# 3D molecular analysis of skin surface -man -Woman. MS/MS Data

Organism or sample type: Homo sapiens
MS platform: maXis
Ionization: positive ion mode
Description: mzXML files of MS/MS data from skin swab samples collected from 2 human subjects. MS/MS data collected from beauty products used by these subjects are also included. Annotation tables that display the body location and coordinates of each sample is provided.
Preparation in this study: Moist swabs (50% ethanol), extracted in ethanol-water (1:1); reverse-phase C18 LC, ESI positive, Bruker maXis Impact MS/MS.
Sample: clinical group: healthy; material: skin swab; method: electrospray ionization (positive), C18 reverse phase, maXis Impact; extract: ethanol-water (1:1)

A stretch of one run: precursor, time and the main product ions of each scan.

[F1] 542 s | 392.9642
257.936 100
370.903 100
391.306 96
257.010 90
391.204 87
391.089 73
390.259 60
345.943 58
294.715 29

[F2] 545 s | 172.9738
80.920 100
126.137 90
154.965 90

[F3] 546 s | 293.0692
160.134 100
273.212 27
226.951 22
142.126 14
146.112 14
79.108 14
274.226 13
158.967 12
158.949 11
247.124 11
156.998 11
87.056 11
161.138 11
83.093 10
291.132 7
162.141 5
134.120 5
273.252 1

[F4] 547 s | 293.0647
160.135 100
140.104 41
161.140 39
158.969 38
226.954 36
273.218 30
291.149 23
142.132 16
291.194 16
160.203 16
160.798 12
159.881 11
273.759 10
99.101 9
114.124 5

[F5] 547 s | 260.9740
239.149 100
208.087 83
259.071 81
259.108 79
203.119 75
217.017 75
147.110 60
168.153 49
135.891 46
180.975 41
256.943 37
210.763 35

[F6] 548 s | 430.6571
226.954 100
362.922 59
294.940 39
158.964 28
309.295 24
403.196 23
209.237 18
292.954 17
180.956 17
397.732 16
151.992 16
226.844 15
255.064 15
90.953 14
282.026 14
428.296 14
296.960 14
227.949 13
315.004 13
415.266 13
216.118 13
361.118 13
202.853 11
412.359 11
426.386 11
180.140 8
364.929 7
364.959 7

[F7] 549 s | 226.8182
158.965 100
197.110 59
199.137 56
212.027 51
202.031 48
211.121 44
225.115 44
186.124 42
155.069 41
90.976 39
165.094 38
157.085 37
185.050 5

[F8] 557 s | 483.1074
481.261 100
481.351 27
480.344 26
218.048 26
435.230 24
226.962 23
107.089 21
469.367 20
169.084 19
441.271 19
283.070 18
338.352 17
191.008 15
168.182 15
210.041 14
296.193 14
417.207 14
449.802 14
270.987 14
362.933 12
475.978 11
417.398 8
445.760 5

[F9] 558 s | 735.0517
566.890 100
270.982 77
709.022 76
362.929 74
217.108 66
692.743 62
309.015 60
635.024 60
691.805 59
406.950 58
379.926 56
311.012 55
709.261 54
723.038 54
701.012 53
534.890 52
670.300 52
697.754 52
697.270 51
732.979 51
731.587 49
259.915 48
355.909 48
430.912 48
731.496 48
675.121 47
709.489 47
135.003 46

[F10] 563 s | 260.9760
259.079 100
207.178 94
259.116 78
79.931 75
180.886 52
177.967 47
150.008 44
259.257 41
179.812 39
228.105 27
132.979 9

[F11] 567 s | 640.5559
638.116 100
299.125 90
629.448 90
270.975 88
593.377 86
584.510 81
226.952 79
311.236 79
638.905 78
621.386 74
621.540 71
508.918 69
370.263 67
474.940 67
217.081 64
121.020 62
227.955 62
254.289 62
256.241 62
320.307 62
467.901 62
569.310 59

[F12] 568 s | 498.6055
226.953 100
362.926 94
430.910 66
158.966 47
496.239 32
139.911 18
151.039 17
496.345 16
366.112 15
111.082 14
295.087 14
341.173 14
227.964 13
483.369 13
363.911 13
364.964 13
458.933 13
409.322 12
432.924 12
294.937 12
243.095 11
495.255 11
129.913 11
199.089 11
249.749 11
422.925 11
182.214 11
367.195 11

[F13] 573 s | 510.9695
142.939 100
135.005 41
445.964 39
508.288 38
508.338 38
376.824 36
129.963 35
317.116 34
507.816 33
242.924 30
309.998 30
469.326 30
226.955 29
378.336 29
508.427 28
509.348 28
311.015 26
509.419 26
270.973 25
412.273 24
422.253 19
479.892 5

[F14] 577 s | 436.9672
127.039 100
270.983 80
389.166 80
226.951 73
243.946 71
435.203 71
388.847 67
369.891 65
184.899 62
129.994 58
296.196 58
422.834 58
408.955 56
393.185 45
371.769 42
432.878 35
117.030 11

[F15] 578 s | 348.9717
111.123 100
160.050 64
195.100 59
347.140 59
334.221 58
347.254 58
281.124 56
347.091 56
347.169 56
343.157 47
123.109 42
188.166 41
307.760 25

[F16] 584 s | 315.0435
313.210 100
222.905 93
247.127 87
245.093 69
293.289 69
313.118 66
141.093 61
186.143 60
224.191 45
245.060 42
293.064 40
143.035 28
313.315 15
267.223 7
276.810 7

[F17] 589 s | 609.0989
356.091 100
226.954 89
362.925 76
336.935 70
355.063 70
553.192 69
270.977 62
265.964 61
598.484 60
512.939 55
474.952 54
315.019 53
401.939 52
406.955 52
476.993 52
338.967 51
135.014 48
268.959 48
465.885 47
299.066 46
467.820 46
209.839 45
605.422 43
404.905 42
266.959 41
493.025 41
468.375 39
475.947 39

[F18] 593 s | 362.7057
226.953 100
158.966 47
361.165 29
183.953 13
196.157 12
197.967 12
213.205 12
227.953 12
361.111 11
228.956 10
361.082 10
90.071 10
156.017 9
163.111 9
261.132 9
294.934 9
234.985 8
159.177 8
319.204 7
360.294 5
227.036 4
229.062 4

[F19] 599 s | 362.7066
226.952 100
158.965 12
209.116 9
227.954 9
361.152 8
82.019 8
245.070 8
76.946 7
234.129 7
296.100 6
293.998 6
360.174 6
158.939 6
360.366 6
319.215 6
219.118 5
268.291 5
112.963 5
210.156 5
228.957 4
159.969 4
222.760 4
259.081 4
317.138 3
227.036 3
227.910 3
231.778 2
227.982 2

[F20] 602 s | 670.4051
226.955 100
311.300 97
283.270 91
667.401 63
438.187 54
646.393 50
634.356 47
462.896 46
667.539 40
494.804 39
667.180 38
601.721 35
236.935 34
605.510 34
430.923 33
556.914 32
158.964 30
462.866 30
341.265 29
668.413 29

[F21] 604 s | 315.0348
290.951 100
313.374 93
151.122 88
312.354 75
218.759 46
299.069 41
313.198 21

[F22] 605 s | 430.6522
226.951 100
158.964 16
212.137 10
397.228 10
362.950 9
428.309 9
294.933 8
90.980 8
218.191 8
253.971 8
403.931 7
162.123 7
227.249 5
228.147 5
110.865 5
224.119 5
159.026 2
226.982 2
411.227 1

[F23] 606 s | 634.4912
362.927 100
226.954 81
430.909 71
158.969 26
498.898 25
363.926 22
566.888 20
393.473 18
631.201 18
312.030 16
426.994 16
632.442 15
580.902 14
180.961 13
502.201 13
632.092 13
413.236 13
609.045 13
189.051 12
364.932 12
431.917 11
499.902 11
570.488 11
597.451 11
504.201 11
609.860 11
632.332 11
166.159 10

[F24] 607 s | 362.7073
158.968 100
226.956 78
361.147 46
158.022 34
147.869 27
192.148 27
134.076 22
361.107 21
158.901 19
294.185 16
302.061 14
360.170 9
326.042 6
205.215 3
